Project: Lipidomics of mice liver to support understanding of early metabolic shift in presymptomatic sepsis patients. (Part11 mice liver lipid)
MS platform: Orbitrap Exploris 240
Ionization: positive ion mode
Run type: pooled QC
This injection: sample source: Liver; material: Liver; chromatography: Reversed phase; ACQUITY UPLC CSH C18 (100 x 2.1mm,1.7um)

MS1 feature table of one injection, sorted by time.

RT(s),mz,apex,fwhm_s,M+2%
829,616.564,2.4e6,3,-
829,602.587,2.3e6,4,16
829,693.687,1.5e6,4,-
829,667.671,8.2e5,3,-
829,774.602,7.2e5,4,-
829,868.679,5.4e5,4,-
829,658.553,5.3e5,3,-
829,565.566,3.7e5,14,-
829,1204.240,4.4e6,6,106
829,594.582,3.5e6,4,17
829,1109.399,3.1e6,3,51
829,576.572,1.4e6,4,-
829,1428.228,1.2e6,5,67
829,1370.164,1.1e6,3,-
829,1202.225,8.7e5,5,-
829,1197.138,7.8e5,5,-
829,696.240,6.5e5,3,-
829,697.240,5.4e5,3,-
829,1083.186,4.9e5,3,-
829,1460.211,4.2e5,5,-
830,1278.223,4.3e6,5,-
830,1218.256,3.2e6,5,102
830,1108.398,2.4e6,3,-
830,1142.219,2.4e6,4,104
830,832.664,2.2e6,4,17
830,1118.326,1.2e6,3,-
830,1203.226,1.1e6,6,-
830,1262.193,1.0e6,4,-
830,951.198,9.4e5,4,-
830,1426.225,6.5e5,3,-
830,1114.191,5.7e5,3,-
830,1085.184,5.0e5,3,-
830,1185.161,4.5e5,3,-
830,1163.361,4.0e5,4,-
831,1279.224,5.5e6,4,79
831,810.682,3.0e6,3,19
831,815.700,2.6e6,5,18
831,1257.106,2.2e6,4,-
831,1159.363,1.8e6,5,70
831,1244.133,1.6e6,4,42
831,1158.363,1.5e6,5,-
831,1039.250,1.3e6,4,103
831,842.663,9.6e5,4,-
831,685.436,8.5e5,9,-
831,950.199,8.3e5,4,-
831,1044.223,5.5e5,14,-
831,1174.286,4.3e5,4,-
831,702.214,4.2e5,14,-
831,1122.224,3.7e5,4,-
831,1270.261,2.3e6,6,32
831,1325.317,9.9e5,7,-
832,1444.382,4.3e6,3,-
832,669.543,3.3e6,4,-
832,784.666,2.4e6,4,-
832,806.648,2.1e6,4,21
832,685.517,1.3e6,4,-
832,360.362,1.1e6,16,-
832,789.684,9.0e5,5,-
832,1344.334,6.0e5,14,-
832,692.618,4.5e5,3,-
832,950.802,3.7e5,3,-
832,438.379,3.6e5,14,-
833,1054.220,2.7e6,3,74
833,1068.239,1.5e6,3,98
833,1052.208,1.2e6,3,-
833,1209.275,1.1e6,3,-
833,1322.325,7.3e5,7,-
833,1193.238,5.3e5,12,-
833,1158.183,4.6e5,3,-
833,698.255,3.5e6,4,-
833,699.256,2.6e6,3,-
833,719.702,2.3e6,3,-
833,1355.256,7.5e5,3,-
833,1282.306,5.7e5,3,-
833,1479.241,3.8e5,5,-
834,628.602,2.8e6,3,-
835,1247.359,5.1e6,4,-
835,1261.373,4.0e6,5,-
835,268.978,3.5e6,5,-
835,1079.288,3.4e6,4,-
835,1310.196,3.2e6,3,-
835,305.841,1.8e6,4,-
835,305.092,1.8e6,4,-
835,602.588,1.1e6,3,-
836,359.028,5.5e6,5,-
836,1185.310,5.2e6,3,-
836,1116.243,5.2e6,4,-
836,355.070,4.9e6,5,-
836,1224.528,4.8e6,3,-
836,1172.306,4.8e6,3,108
836,299.062,4.5e6,6,-
836,285.010,3.7e6,4,-
836,1206.325,3.2e6,4,-
836,1086.323,3.1e6,3,98
836,1246.358,2.5e6,4,-
836,305.592,2.3e6,3,-
836,225.043,2.1e6,3,-
836,305.342,1.9e6,3,-
836,371.101,1.5e6,6,-
836,227.451,1.4e6,5,-
